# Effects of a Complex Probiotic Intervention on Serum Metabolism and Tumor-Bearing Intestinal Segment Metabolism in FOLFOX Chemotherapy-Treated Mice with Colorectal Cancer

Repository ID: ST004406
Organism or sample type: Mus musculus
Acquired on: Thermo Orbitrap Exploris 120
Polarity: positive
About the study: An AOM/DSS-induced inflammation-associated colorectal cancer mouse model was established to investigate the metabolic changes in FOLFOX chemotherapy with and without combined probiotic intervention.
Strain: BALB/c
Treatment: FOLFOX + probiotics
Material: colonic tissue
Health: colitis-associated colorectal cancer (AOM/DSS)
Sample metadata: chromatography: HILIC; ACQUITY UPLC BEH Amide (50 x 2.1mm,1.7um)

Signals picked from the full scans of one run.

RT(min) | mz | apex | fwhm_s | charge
0.38 | 103.075 | 4.3e5 | 5 | -
0.38 | 158.117 | 3.9e5 | 5 | -
0.38 | 252.157 | 3.9e5 | 3 | -
0.38 | 326.305 | 3.5e5 | 3 | -
0.38 | 334.179 | 2.9e5 | 4 | -
0.38 | 347.258 | 2.9e5 | 3 | -
0.38 | 292.227 | 2.7e5 | 4 | -
0.38 | 168.065 | 2.5e5 | 11 | -
0.38 | 228.159 | 2.5e5 | 3 | -
0.38 | 226.180 | 2.4e5 | 3 | -
0.38 | 88.050 | 2.4e5 | 4 | -
0.38 | 161.117 | 2.4e5 | 5 | -
0.39 | 189.148 | 2.8e6 | 3 | -
0.39 | 212.164 | 2.7e6 | 3 | -
0.39 | 312.238 | 2.6e6 | 9 | -
0.39 | 243.170 | 2.4e6 | 3 | -
0.39 | 342.249 | 2.2e6 | 3 | 1
0.39 | 261.069 | 2.1e6 | 3 | -
0.39 | 174.078 | 2.1e6 | 4 | -
0.39 | 289.162 | 1.9e6 | 3 | -
0.39 | 125.071 | 1.9e6 | 3 | -
0.39 | 171.138 | 1.8e6 | 3 | -
0.39 | 235.111 | 1.5e6 | 3 | -
0.39 | 116.070 | 1.0e6 | 5 | -
0.39 | 325.222 | 1.0e6 | 3 | -
0.39 | 305.136 | 9.9e5 | 3 | -
0.39 | 346.233 | 9.4e5 | 3 | -
0.39 | 174.068 | 8.5e5 | 3 | -
0.39 | 187.144 | 7.9e5 | 3 | -
0.39 | 415.280 | 7.8e5 | 3 | -
0.39 | 288.192 | 7.5e5 | 4 | -
0.39 | 110.060 | 6.9e5 | 3 | -
0.39 | 129.102 | 6.1e5 | 6 | -
0.39 | 205.060 | 6.1e5 | 11 | -
0.39 | 386.275 | 4.9e5 | 5 | -
0.39 | 229.043 | 4.2e5 | 7 | -
0.39 | 171.113 | 3.6e5 | 3 | -
0.39 | 157.076 | 3.1e5 | 11 | -
0.39 | 155.060 | 3.1e5 | 3 | -
0.39 | 195.137 | 3.0e5 | 3 | -
0.39 | 347.204 | 2.3e5 | 3 | -
0.39 | 147.101 | 2.2e5 | 3 | -
0.40 | 445.233 | 3.3e6 | 3 | 1
0.40 | 328.233 | 1.8e6 | 3 | -
0.40 | 254.196 | 1.8e6 | 3 | -
0.40 | 274.176 | 1.5e6 | 3 | -
0.40 | 311.233 | 1.3e6 | 3 | -
0.40 | 303.231 | 1.3e6 | 3 | -
0.40 | 247.094 | 1.1e6 | 3 | -
0.40 | 165.112 | 1.1e6 | 3 | -
0.40 | 204.065 | 9.6e5 | 7 | -
0.40 | 311.206 | 8.9e5 | 3 | -
0.40 | 226.165 | 8.3e5 | 6 | -
0.40 | 162.055 | 8.2e5 | 5 | -
0.40 | 187.094 | 7.6e5 | 4 | -
0.40 | 367.284 | 7.3e5 | 3 | -
0.40 | 158.060 | 7.2e5 | 3 | -
0.40 | 234.098 | 5.6e5 | 3 | -
0.40 | 363.133 | 5.0e5 | 3 | -
0.40 | 195.053 | 4.3e5 | 3 | -
0.40 | 229.154 | 4.1e5 | 4 | -
0.40 | 444.384 | 2.7e5 | 3 | -
0.40 | 187.050 | 2.7e5 | 9 | -
0.40 | 496.420 | 2.5e5 | 14 | -
0.41 | 219.134 | 3.3e6 | 5 | -
0.41 | 253.164 | 3.2e6 | 3 | -
0.41 | 332.218 | 3.0e6 | 3 | -
0.41 | 372.293 | 2.6e6 | 2 | -
0.41 | 792.576 | 2.6e6 | 3 | 1
0.41 | 368.261 | 2.1e6 | 3 | -
0.41 | 577.519 | 2.1e6 | 2 | 1
0.41 | 348.134 | 1.5e6 | 3 | -
0.41 | 270.191 | 1.4e6 | 4 | -
0.41 | 279.231 | 1.4e6 | 3 | -
0.41 | 771.515 | 1.4e6 | 3 | -
0.41 | 251.106 | 1.3e6 | 3 | -
0.41 | 150.055 | 1.2e6 | 4 | -
0.41 | 787.488 | 1.0e6 | 3 | -
0.41 | 100.076 | 6.6e5 | 5 | -
0.41 | 91.054 | 4.4e5 | 7 | -
0.41 | 174.149 | 4.3e5 | 5 | -
0.41 | 374.362 | 3.7e5 | 3 | -
0.41 | 793.500 | 3.3e5 | 5 | -
0.43 | 288.290 | 1.0e6 | 4 | -
0.43 | 256.263 | 8.0e5 | 5 | -
0.43 | 275.147 | 7.7e5 | 4 | -
0.43 | 290.187 | 7.6e5 | 2 | -
0.43 | 182.081 | 7.2e5 | 5 | -
0.43 | 74.060 | 6.8e5 | 6 | -
0.43 | 291.121 | 5.6e5 | 3 | -
0.43 | 360.254 | 5.4e5 | 5 | -
0.43 | 314.217 | 4.4e5 | 3 | -
0.43 | 294.145 | 3.8e5 | 5 | -
0.43 | 495.320 | 2.7e5 | 3 | -
0.43 | 284.331 | 2.7e5 | 4 | -
0.44 | 362.326 | 1.5e6 | 3 | -
0.44 | 778.574 | 9.6e5 | 2 | -
0.44 | 89.071 | 8.7e5 | 3 | -
0.44 | 263.200 | 8.2e5 | 3 | -
0.44 | 780.589 | 6.8e5 | 2 | -
0.44 | 383.219 | 5.3e5 | 3 | -
0.44 | 443.218 | 4.2e5 | 3 | -
0.44 | 359.219 | 4.0e5 | 3 | -
0.44 | 260.258 | 4.0e5 | 3 | -
0.44 | 313.274 | 3.0e5 | 9 | -
0.44 | 584.473 | 2.3e5 | 11 | -
0.45 | 700.572 | 2.5e6 | 3 | 1
0.45 | 246.242 | 2.3e6 | 3 | 1
0.45 | 768.552 | 1.8e6 | 4 | 1
0.45 | 796.583 | 1.7e6 | 3 | 1
0.45 | 301.119 | 1.7e6 | 3 | -
0.45 | 535.035 | 1.6e6 | 3 | 1
0.45 | 286.310 | 1.4e6 | 3 | -
0.45 | 314.207 | 1.2e6 | 5 | -
0.45 | 89.060 | 9.2e5 | 4 | -
0.45 | 792.551 | 8.8e5 | 3 | 1
0.45 | 218.092 | 8.6e5 | 4 | -
0.45 | 334.142 | 7.7e5 | 3 | -
0.45 | 394.259 | 7.5e5 | 3 | -
0.45 | 276.170 | 7.5e5 | 3 | -
0.45 | 794.564 | 7.1e5 | 2 | -
0.45 | 133.086 | 6.8e5 | 4 | -
0.45 | 548.325 | 6.4e5 | 3 | -
0.45 | 173.091 | 4.9e5 | 6 | -
0.45 | 395.108 | 4.7e5 | 5 | -
0.45 | 405.216 | 4.5e5 | 3 | -
0.45 | 373.244 | 4.1e5 | 5 | -
0.45 | 738.530 | 3.8e5 | 5 | -
0.45 | 214.180 | 3.8e5 | 3 | -
0.45 | 415.188 | 3.7e5 | 3 | -
0.45 | 607.336 | 2.9e5 | 3 | -
0.46 | 277.104 | 2.8e6 | 3 | -
0.46 | 261.131 | 2.7e6 | 3 | -
0.46 | 173.078 | 2.1e6 | 5 | -
0.46 | 124.052 | 2.1e6 | 3 | -
0.46 | 283.128 | 1.7e6 | 3 | -
0.46 | 437.302 | 1.6e6 | 4 | 1
0.46 | 279.137 | 1.3e6 | 4 | -
0.46 | 168.123 | 1.3e6 | 3 | -
0.46 | 149.074 | 1.2e6 | 4 | -
0.46 | 422.290 | 7.7e5 | 7 | 1
0.46 | 189.052 | 6.0e5 | 3 | -
0.46 | 80.049 | 5.9e5 | 3 | -
0.46 | 317.092 | 4.5e5 | 3 | -
0.46 | 399.213 | 3.9e5 | 3 | -
0.46 | 439.318 | 3.9e5 | 3 | -
0.46 | 528.262 | 3.7e5 | 3 | -
0.46 | 206.066 | 3.0e5 | 8 | -
0.46 | 379.200 | 2.8e5 | 3 | -
0.47 | 744.552 | 9.6e5 | 4 | -
0.47 | 325.216 | 7.4e5 | 7 | -
0.47 | 318.148 | 7.0e5 | 5 | -
0.47 | 305.157 | 4.9e5 | 3 | -
0.47 | 321.130 | 4.6e5 | 4 | -
0.47 | 342.336 | 3.7e5 | 4 | -
0.47 | 208.154 | 2.4e5 | 3 | -
0.48 | 300.201 | 2.9e6 | 4 | 1
0.48 | 283.175 | 2.6e6 | 5 | 1
0.48 | 411.287 | 1.6e6 | 4 | 1
0.48 | 300.191 | 1.0e6 | 7 | -
0.48 | 290.171 | 5.5e5 | 6 | -
0.48 | 304.150 | 5.2e5 | 4 | -
0.48 | 238.164 | 4.7e5 | 3 | -
0.48 | 355.207 | 4.5e5 | 3 | -
0.48 | 118.086 | 4.5e5 | 15 | -
0.48 | 286.139 | 3.4e5 | 5 | -
0.48 | 156.102 | 3.2e5 | 4 | -
0.48 | 104.992 | 2.9e5 | 9 | -
0.49 | 130.086 | 1.4e6 | 4 | -
0.49 | 513.317 | 1.0e6 | 3 | 1
0.49 | 235.128 | 9.9e5 | 5 | -
0.49 | 131.118 | 9.8e5 | 4 | -
0.49 | 349.208 | 7.7e5 | 4 | -
0.49 | 328.321 | 7.2e5 | 5 | -
0.49 | 456.345 | 6.1e5 | 4 | -
0.49 | 178.971 | 4.5e5 | 5 | -
0.49 | 482.360 | 4.5e5 | 5 | -
0.49 | 462.949 | 4.1e5 | 4 | -
0.49 | 310.310 | 2.8e5 | 3 | -
0.50 | 290.269 | 2.6e6 | 4 | 1
0.50 | 227.175 | 2.2e6 | 5 | 1
0.50 | 380.279 | 2.0e6 | 5 | 1
0.50 | 317.211 | 1.4e6 | 7 | 1
0.50 | 218.211 | 1.4e6 | 5 | -
0.50 | 335.221 | 1.2e6 | 7 | 1
0.50 | 246.152 | 1.1e6 | 4 | -
0.50 | 323.069 | 1.0e6 | 4 | -
0.50 | 352.248 | 8.3e5 | 5 | 1
0.50 | 327.201 | 8.2e5 | 5 | -
0.50 | 250.956 | 7.4e5 | 5 | -
0.50 | 375.214 | 6.9e5 | 7 | -
0.50 | 214.155 | 6.3e5 | 4 | -
0.50 | 234.982 | 6.1e5 | 5 | -
0.50 | 372.259 | 3.8e5 | 5 | -
0.50 | 155.081 | 3.5e5 | 4 | -
0.50 | 113.071 | 3.4e5 | 5 | -
0.50 | 478.924 | 3.4e5 | 3 | -
0.50 | 382.295 | 3.4e5 | 9 | -
0.50 | 173.128 | 3.0e5 | 5 | -
0.50 | 102.091 | 2.8e5 | 5 | -
